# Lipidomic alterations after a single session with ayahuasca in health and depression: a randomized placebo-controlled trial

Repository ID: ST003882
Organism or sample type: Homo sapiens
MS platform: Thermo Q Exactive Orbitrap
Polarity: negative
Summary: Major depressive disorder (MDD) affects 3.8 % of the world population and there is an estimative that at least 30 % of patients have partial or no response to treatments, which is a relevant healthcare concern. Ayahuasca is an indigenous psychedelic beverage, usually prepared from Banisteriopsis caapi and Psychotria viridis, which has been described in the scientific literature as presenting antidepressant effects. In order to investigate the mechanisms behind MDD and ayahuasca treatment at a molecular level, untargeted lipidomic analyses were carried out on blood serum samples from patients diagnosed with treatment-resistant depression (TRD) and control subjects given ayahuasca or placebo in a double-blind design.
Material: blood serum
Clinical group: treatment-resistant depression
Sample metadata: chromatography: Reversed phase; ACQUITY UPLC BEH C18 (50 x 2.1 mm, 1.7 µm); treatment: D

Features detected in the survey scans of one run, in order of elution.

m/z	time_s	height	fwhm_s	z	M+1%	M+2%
426.8525	235	7.2e4	10	-	-	-
141.0626	236	1.2e5	26	-	-	-
125.9000	237	1.1e5	11	-	-	-
286.9508	237	1.1e5	14	-	-	-
418.9128	237	7.7e4	17	-	-	-
216.9851	237	7.4e4	30	-	-	-
258.9161	237	6.8e4	12	-	-	-
146.9714	237	1.5e5	29	-	-	-
111.0200	237	7.7e4	34	-	-	-
343.1760	237	6.7e4	21	-	-	-
472.9169	237	6.5e4	12	-	-	-
122.0248	238	7.5e4	23	-	-	-
153.0921	238	7.2e4	18	-	-	-
141.0117	239	2.8e5	14	-	-	-
146.9595	239	1.4e5	5	-	-	-
140.9719	239	1.3e5	12	-	-	-
471.8825	239	8.4e4	7	-	-	-
332.8837	240	1.0e5	51	-	-	-
243.1601	240	7.1e4	24	-	-	-
467.3120	240	2.7e5	7	-	-	-
256.9580	240	7.9e4	47	-	-	-
157.9941	240	7.8e4	34	-	-	-
301.1292	240	7.0e4	18	-	-	-
300.0807	241	8.8e4	7	-	-	-
127.9965	242	7.4e4	22	-	-	-
149.0094	242	6.6e4	32	-	-	-
278.0006	242	3.1e5	175	-	-	-
146.9598	242	1.4e5	29	-	-	-
494.8279	243	7.5e4	37	-	-	-
118.9182	243	7.1e4	18	-	-	-
156.9514	245	8.8e4	36	-	-	-
550.8395	245	7.4e4	21	-	-	-
375.1660	245	6.9e4	17	-	-	-
217.0878	245	1.3e5	20	-	-	-
654.8083	246	7.8e4	25	-	-	-
171.0663	246	7.7e4	12	-	-	-
147.0133	246	7.5e4	121	-	-	-
257.1030	246	7.3e4	19	-	-	-
172.9655	246	7.2e4	7	-	-	-
213.1135	246	7.1e4	8	-	-	-
376.9437	247	8.7e4	16	-	-	-
183.0047	247	8.0e4	33	-	-	-
217.0208	247	7.1e4	4	-	-	-
274.8794	247	6.6e4	15	-	-	-
381.3372	248	6.8e4	5	-	-	-
470.2868	248	1.3e5	7	-	-	-
140.9735	248	1.1e5	8	-	-	-
229.1078	250	8.5e4	29	-	-	-
255.1237	250	7.7e4	35	-	-	-
146.9182	251	7.9e4	49	-	-	-
254.9066	251	7.6e4	48	-	-	-
243.1601	251	7.4e4	6	-	-	-
172.9501	251	7.0e4	29	-	-	-
225.1133	251	6.8e4	18	-	-	-
167.0713	251	8.2e4	34	-	-	-
251.1481	251	8.2e4	42	-	-	-
253.1444	251	6.8e4	7	-	-	-
512.8381	252	1.3e5	23	-	-	-
216.9156	253	9.6e4	6	-	-	-
410.1619	253	8.7e4	23	-	-	-
431.2282	253	7.9e4	15	-	-	-
117.0557	253	7.6e4	54	-	-	-
301.0777	253	6.9e4	6	-	-	-
548.2578	254	7.8e4	3	-	-	-
381.0328	254	7.7e4	5	-	-	-
534.8203	254	7.1e4	7	-	-	-
445.2434	255	7.1e4	18	-	-	-
319.0337	255	7.1e4	28	-	-	-
141.0265	255	6.9e4	18	-	-	-
146.9718	256	1.5e5	32	-	-	-
290.9059	256	1.0e5	13	-	-	-
334.9927	256	9.0e4	19	-	-	-
472.9167	256	7.2e4	13	-	-	-
139.0765	256	6.9e4	13	-	-	-
188.9719	256	6.6e4	19	-	-	-
224.0232	256	1.2e5	148	-	-	-
125.9000	256	1.1e5	23	-	-	-
141.0920	256	9.9e4	62	-	-	-
116.0798	256	8.0e4	26	-	-	-
123.0564	257	7.1e4	43	-	-	-
168.0301	258	9.3e4	112	-	-	-
327.2539	258	6.9e4	13	-	-	-
547.8622	259	7.7e4	25	-	-	-
439.2369	260	7.9e4	9	-	-	-
331.1763	260	7.2e4	23	-	-	-
136.0165	260	7.0e4	31	-	-	-
130.9922	261	1.8e5	104	-	-	-
435.8610	261	1.0e5	12	-	-	-
396.8764	261	6.7e4	38	-	-	-
142.0121	261	6.7e4	33	-	-	-
377.2364	262	2.4e5	7	1	19	-
363.2516	262	2.0e5	7	-	-	-
407.2655	262	8.1e4	11	-	-	-
301.1655	262	7.5e4	18	-	-	-
172.1060	262	6.6e4	34	-	-	-
316.9248	263	1.3e5	55	-	-	-
381.0325	263	7.9e4	9	-	-	-
171.0663	263	7.7e4	29	-	-	-
389.1818	263	7.1e4	15	-	-	-
490.2495	264	7.9e4	12	-	-	-
